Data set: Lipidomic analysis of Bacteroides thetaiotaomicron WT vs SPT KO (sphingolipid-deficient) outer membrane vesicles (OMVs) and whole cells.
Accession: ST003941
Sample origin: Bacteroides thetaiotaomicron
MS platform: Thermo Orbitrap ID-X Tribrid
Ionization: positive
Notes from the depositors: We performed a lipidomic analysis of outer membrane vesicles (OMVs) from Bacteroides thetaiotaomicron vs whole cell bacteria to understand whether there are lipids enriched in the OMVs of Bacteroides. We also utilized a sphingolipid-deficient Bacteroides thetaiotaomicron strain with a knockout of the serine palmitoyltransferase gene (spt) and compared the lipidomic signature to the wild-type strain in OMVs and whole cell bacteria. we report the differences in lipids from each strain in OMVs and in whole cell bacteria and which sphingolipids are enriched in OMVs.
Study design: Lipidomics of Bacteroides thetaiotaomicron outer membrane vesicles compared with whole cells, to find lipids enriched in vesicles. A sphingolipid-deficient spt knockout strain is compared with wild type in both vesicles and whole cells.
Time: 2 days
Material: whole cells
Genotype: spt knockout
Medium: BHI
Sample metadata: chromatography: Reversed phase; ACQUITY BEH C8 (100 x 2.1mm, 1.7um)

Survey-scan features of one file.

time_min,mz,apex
7.76,739.946,1.9e5
7.76,1440.937,1.8e5
7.76,285.242,1.4e5
7.76,750.937,8.6e4
7.76,669.924,7.0e4
7.76,1478.884,6.9e4
7.76,1142.685,6.9e4
7.76,1120.203,6.9e4
7.76,1153.677,6.5e4
7.76,724.473,6.4e4
7.76,1171.663,5.5e4
7.76,1072.165,5.2e4
7.76,563.465,5.2e4
7.76,1262.947,3.1e5
7.76,728.955,3.1e5
7.76,965.422,1.5e5
7.76,650.951,1.5e5
7.76,1275.963,1.2e5
7.76,821.951,1.2e5
7.76,743.445,1.0e5
7.76,842.443,1.0e5
7.76,692.486,9.0e4
7.76,522.452,8.9e4
7.76,880.486,8.9e4
7.76,685.548,8.8e4
7.76,1284.925,8.3e4
7.76,670.442,8.2e4
7.76,971.440,7.5e4
7.76,1271.008,6.6e4
7.76,1053.189,6.2e4
7.76,815.916,6.1e4
7.76,1431.969,5.8e4
7.76,881.470,5.6e4
7.77,299.258,2.6e5
7.77,951.407,2.2e5
7.77,903.452,1.8e5
7.77,824.458,1.7e5
7.77,802.476,1.6e5
7.77,243.195,1.4e5
7.77,564.463,1.1e5
7.77,1447.936,1.0e5
7.77,957.424,9.4e4
7.77,690.918,7.5e4
7.77,1139.677,7.4e4
7.77,764.439,5.0e4
7.77,1409.990,5.0e4
7.77,876.437,4.8e4
7.78,813.467,1.5e5
7.78,560.489,1.3e5
7.78,485.420,1.0e5
7.78,313.274,9.8e4
7.78,661.942,9.6e4
7.78,906.426,6.4e4
7.78,895.454,6.3e4
7.78,670.426,5.6e4
7.78,1019.395,5.2e4
7.78,583.470,2.3e5
7.78,525.451,7.4e4
7.78,993.395,5.2e4
7.79,662.501,1.8e5
7.79,368.389,1.7e5
7.79,519.402,1.0e5
7.80,523.376,1.6e5
7.80,991.815,1.2e5
7.80,684.482,4.8e4
7.80,925.710,9.6e4
7.80,691.420,5.8e4
7.81,535.472,1.1e5
7.81,795.502,6.4e4
7.82,730.463,1.2e5
7.82,801.416,1.2e5
7.82,815.432,8.8e4
7.82,739.446,6.5e4
7.82,1291.929,5.6e4
7.82,750.420,5.3e4
7.82,899.358,4.9e4
7.82,733.429,3.4e5
7.82,671.458,3.3e5
7.82,795.400,1.9e5
7.82,630.504,1.3e5
7.82,809.415,1.1e5
7.82,747.445,1.0e5
7.82,646.527,6.0e4
7.82,877.403,5.4e4
7.82,627.525,4.9e4
7.83,610.577,2.0e5
7.83,837.388,6.6e4
7.83,863.388,5.9e4
7.83,830.381,5.0e4
7.84,569.418,1.3e5
7.84,746.428,1.1e5
7.84,768.410,7.1e4
7.84,734.533,8.4e4
7.85,426.879,5.8e4
7.86,456.864,5.2e4
7.87,457.272,1.6e5
7.87,454.867,1.3e5
7.87,474.884,6.9e4
7.88,288.922,7.7e4
7.88,234.950,5.8e4
7.88,470.840,5.5e4
7.88,536.854,5.5e4
7.88,530.837,4.9e4
7.88,400.880,1.8e5
7.88,597.484,1.6e5
7.88,332.892,1.3e5
7.88,414.895,9.9e4
7.88,302.938,8.8e4
7.88,450.873,8.5e4
7.88,352.925,8.0e4
7.88,428.852,6.8e4
7.88,260.959,6.5e4
7.89,455.313,3.3e5
7.89,452.870,1.6e5
7.89,859.606,1.5e5
7.89,420.912,6.1e4
7.90,454.851,8.4e4
7.90,346.908,7.6e4
7.90,378.924,5.8e4
7.90,874.544,5.0e4
7.90,504.838,4.8e4
7.90,338.909,1.5e5
7.90,386.864,1.1e5
7.90,364.908,8.3e4
7.91,533.418,1.9e5
7.91,282.204,1.5e5
7.91,468.867,1.3e5
7.91,406.896,9.5e4
7.91,482.883,8.4e4
7.91,442.868,8.0e4
7.91,344.876,4.8e4
7.92,270.921,1.2e5
7.92,324.893,1.2e5
7.92,318.876,9.6e4
7.92,358.891,5.5e4
7.92,256.906,9.8e4
7.92,541.428,9.4e4
7.92,392.881,7.1e4
7.93,619.491,1.0e5
7.93,533.294,7.7e4
7.94,663.479,2.1e5
7.94,578.409,8.1e4
7.94,580.463,5.8e4
7.94,302.305,5.4e4
7.94,862.544,5.0e4
7.95,650.507,1.8e5
7.95,892.385,8.7e4
7.95,653.318,6.7e4
7.96,635.362,1.4e5
7.96,526.431,4.9e4
7.96,363.689,1.7e5
7.96,1030.164,1.2e5
7.96,833.399,1.1e5
7.96,922.339,9.0e4
7.96,936.354,8.6e4
7.96,795.390,5.7e4
7.97,860.369,1.6e5
7.97,1397.378,1.4e5
7.97,777.404,9.6e4
7.97,724.400,9.0e4
7.97,1397.876,8.8e4
7.98,751.418,1.8e5
7.98,1355.396,1.6e5
7.98,900.384,1.3e5
7.98,1066.635,1.1e5
7.98,1366.388,1.0e5
7.98,1380.869,8.8e4
7.98,1061.149,8.5e4
7.98,1445.844,7.6e4
7.98,729.926,7.5e4
7.98,764.907,7.0e4
7.98,1391.864,6.5e4
7.98,747.460,6.3e4
7.98,732.433,6.0e4
7.98,906.401,5.2e4
7.98,1344.407,3.2e5
7.98,832.396,3.1e5
7.98,1362.882,2.8e5
7.98,1363.383,2.1e5
7.98,792.381,2.1e5
7.98,725.425,2.1e5
7.98,763.418,1.9e5
7.98,762.427,1.7e5
7.98,428.891,1.6e5
7.98,773.400,1.6e5
7.98,1008.182,1.6e5
7.98,886.368,1.5e5
7.98,1310.934,1.5e5
7.98,1058.142,1.4e5
7.98,1030.666,1.4e5
7.98,740.402,1.2e5
7.98,808.390,1.1e5
7.98,798.398,1.1e5
7.98,774.898,1.0e5
7.98,1285.928,9.8e4
7.98,1350.888,9.5e4
7.98,1045.644,9.2e4
7.98,386.691,9.2e4
7.98,1394.371,9.1e4
7.98,1427.859,8.2e4
